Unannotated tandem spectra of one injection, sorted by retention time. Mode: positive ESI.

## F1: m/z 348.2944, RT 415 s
(149.102 100%)
(253.218 80%)
(265.141 75%)
(124.055 73%)
(151.099 72%)
(231.176 70%)
(91.060 67%)
(311.098 66%)
(163.165 64%)
(265.204 64%)

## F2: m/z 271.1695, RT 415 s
(155.109 100%)
(160.133 61%)
(181.157 61%)
(233.239 61%)
(93.069 58%)
(131.056 58%)
(117.067 57%)
(141.129 57%)
(213.016 56%)
(177.163 54%)

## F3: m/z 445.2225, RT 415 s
(443.331 100%)
(340.143 35%)
(443.256 8%)
(341.147 7%)
(279.690 5%)
(441.761 5%)
(202.081 5%)
(330.741 5%)
(445.226 4%)
(105.070 4%)

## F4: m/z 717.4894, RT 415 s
(632.412 100%)
(559.386 98%)
(631.401 95%)
(645.462 87%)
(491.343 75%)
(445.218 57%)
(521.143 45%)
(278.175 43%)
(339.162 43%)
(195.167 41%)

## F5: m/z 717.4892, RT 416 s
(559.381 100%)
(631.404 88%)
(265.148 71%)
(645.476 41%)
(560.360 37%)
(632.401 34%)
(491.339 32%)
(349.168 29%)
(406.158 27%)
(642.290 26%)

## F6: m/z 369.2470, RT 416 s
(309.200 100%)
(324.179 59%)
(105.049 52%)
(304.145 51%)
(350.300 50%)
(209.110 49%)
(158.035 45%)
(215.034 45%)
(143.048 44%)
(133.088 42%)

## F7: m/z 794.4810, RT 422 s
(634.396 100%)
(380.164 43%)
(616.381 41%)
(635.389 34%)
(227.092 32%)
(437.288 19%)
(563.362 19%)
(562.357 18%)
(308.147 18%)
(637.401 18%)

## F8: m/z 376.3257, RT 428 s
(137.022 100%)
(203.916 100%)
(283.216 77%)
(148.079 75%)
(317.161 71%)
(295.225 69%)
(201.095 63%)
(291.161 63%)
(134.998 62%)
(166.086 62%)

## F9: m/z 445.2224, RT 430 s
(340.144 100%)
(443.334 48%)
(341.146 35%)
(443.262 9%)
(442.314 7%)
(376.318 6%)
(311.261 6%)
(340.098 6%)
(146.119 6%)
(415.983 6%)

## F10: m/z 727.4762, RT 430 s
(614.378 100%)
(340.136 88%)
(725.438 60%)
(615.367 41%)
(135.116 35%)
(552.211 35%)
(281.107 33%)
(348.198 33%)
(441.338 33%)
(394.854 31%)

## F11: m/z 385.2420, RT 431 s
(298.190 100%)
(257.153 52%)
(177.089 32%)
(261.148 23%)
(258.153 22%)
(299.199 18%)
(218.126 17%)
(297.179 16%)
(191.099 16%)
(315.186 13%)

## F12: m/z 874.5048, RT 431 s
(874.493 100%)
(755.446 15%)
(288.156 9%)
(610.208 9%)
(826.835 9%)
(794.867 9%)
(402.276 9%)
(261.107 9%)
(216.121 8%)
(487.329 8%)

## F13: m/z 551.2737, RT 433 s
(551.266 100%)
(463.207 11%)
(533.253 9%)
(461.240 7%)
(523.253 6%)
(549.352 5%)
(549.301 5%)
(226.950 5%)
(505.262 4%)
(243.986 4%)

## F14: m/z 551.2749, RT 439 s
(463.212 100%)
(450.192 51%)
(523.274 51%)
(461.229 43%)
(534.253 36%)
(506.181 35%)
(433.231 34%)
(506.252 34%)
(307.169 34%)
(337.225 34%)

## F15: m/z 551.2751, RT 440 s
(463.210 100%)
(461.228 83%)
(462.234 73%)
(421.212 57%)
(449.250 49%)
(143.966 46%)
(338.238 45%)
(276.160 42%)
(422.200 41%)
(549.002 41%)

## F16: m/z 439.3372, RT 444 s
(437.236 100%)
(133.097 42%)
(93.072 36%)
(136.101 36%)
(403.303 33%)
(421.363 33%)
(303.243 33%)
(312.103 32%)
(193.157 31%)
(393.321 31%)

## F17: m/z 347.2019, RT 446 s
(221.058 100%)
(158.110 90%)
(184.004 87%)
(179.105 81%)
(248.172 81%)
(201.168 75%)
(290.093 75%)
(129.095 72%)
(327.235 68%)
(340.204 67%)

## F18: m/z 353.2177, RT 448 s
(331.302 100%)
(351.196 59%)
(285.179 58%)
(129.068 47%)
(351.283 46%)
(351.346 44%)
(252.228 42%)
(341.181 42%)
(132.102 40%)
(156.179 39%)

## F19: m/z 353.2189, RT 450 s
(267.162 100%)
(310.218 80%)
(285.176 78%)
(273.179 65%)
(187.062 64%)
(351.189 64%)
(125.831 52%)
(188.109 47%)
(181.159 47%)
(267.214 45%)

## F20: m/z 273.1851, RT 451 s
(230.220 100%)
(212.207 62%)
(229.217 30%)
(119.081 15%)
(115.078 14%)
(231.098 14%)
(168.093 13%)
(109.098 13%)
(248.225 13%)
(118.849 13%)

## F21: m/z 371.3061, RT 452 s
(369.230 100%)
(269.203 60%)
(235.063 50%)
(178.999 47%)
(287.274 47%)
(171.006 45%)
(215.047 43%)
(311.197 43%)
(328.252 43%)
(330.155 43%)

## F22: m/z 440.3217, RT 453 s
(310.178 100%)
(311.180 33%)
(437.225 9%)
(422.300 8%)
(298.177 7%)
(438.242 7%)
(312.184 4%)
(240.133 4%)
(198.088 3%)
(438.297 3%)

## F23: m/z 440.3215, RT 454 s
(310.178 100%)
(311.180 25%)
(437.238 10%)
(438.251 8%)
(298.180 7%)
(423.304 5%)
(299.183 5%)
(284.165 5%)
(123.115 4%)
(185.080 4%)

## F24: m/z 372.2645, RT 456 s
(372.261 100%)
(218.848 43%)
(253.218 43%)
(169.103 38%)
(227.124 37%)
(330.195 37%)
(265.247 31%)
(331.262 31%)
(334.939 30%)
(286.111 30%)

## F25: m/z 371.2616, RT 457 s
(369.240 100%)
(352.326 85%)
(253.214 81%)
(329.176 81%)
(117.074 79%)
(368.423 78%)
(369.417 78%)
(304.971 71%)
(369.293 69%)
(131.116 68%)

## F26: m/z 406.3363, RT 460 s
(276.193 100%)
(277.195 20%)
(388.317 17%)
(389.322 6%)
(403.248 6%)
(219.117 5%)
(275.187 4%)
(178.124 4%)
(151.104 4%)
(235.183 3%)

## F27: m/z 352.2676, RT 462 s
(350.339 100%)
(350.192 90%)
(107.087 68%)
(318.169 68%)
(305.674 60%)
(316.245 58%)
(173.154 56%)
(238.217 54%)
(263.170 54%)
(335.059 54%)

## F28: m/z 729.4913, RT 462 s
(616.389 100%)
(727.461 74%)
(617.389 43%)
(706.407 34%)
(192.110 33%)
(315.201 31%)
(439.076 28%)
(631.422 28%)
(674.926 28%)
(167.127 28%)

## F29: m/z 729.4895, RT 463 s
(616.394 100%)
(617.397 78%)
(727.465 77%)
(504.267 30%)
(369.287 28%)
(720.964 22%)
(401.219 21%)
(520.329 21%)
(689.424 21%)
(605.140 21%)

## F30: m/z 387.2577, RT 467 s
(258.160 100%)
(299.163 94%)
(217.122 58%)
(300.165 23%)
(369.239 15%)
(259.162 15%)
(275.161 11%)
(181.082 11%)
(301.176 11%)
(271.176 9%)

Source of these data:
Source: Cyanobacteria
Mass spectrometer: maXis
Preparation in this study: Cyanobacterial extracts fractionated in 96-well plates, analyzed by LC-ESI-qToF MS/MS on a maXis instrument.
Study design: A library of chromatographic fractions from cyanobacteria collections was profiled by LC-MS/MS for molecular networking and natural product discovery. Runs are plate-well fractions plus DMSO and solvent blanks; no treatment comparison is designed.
Method: LC-ESI-qToF MS/MS, maXis
Study: Cyanobacteria
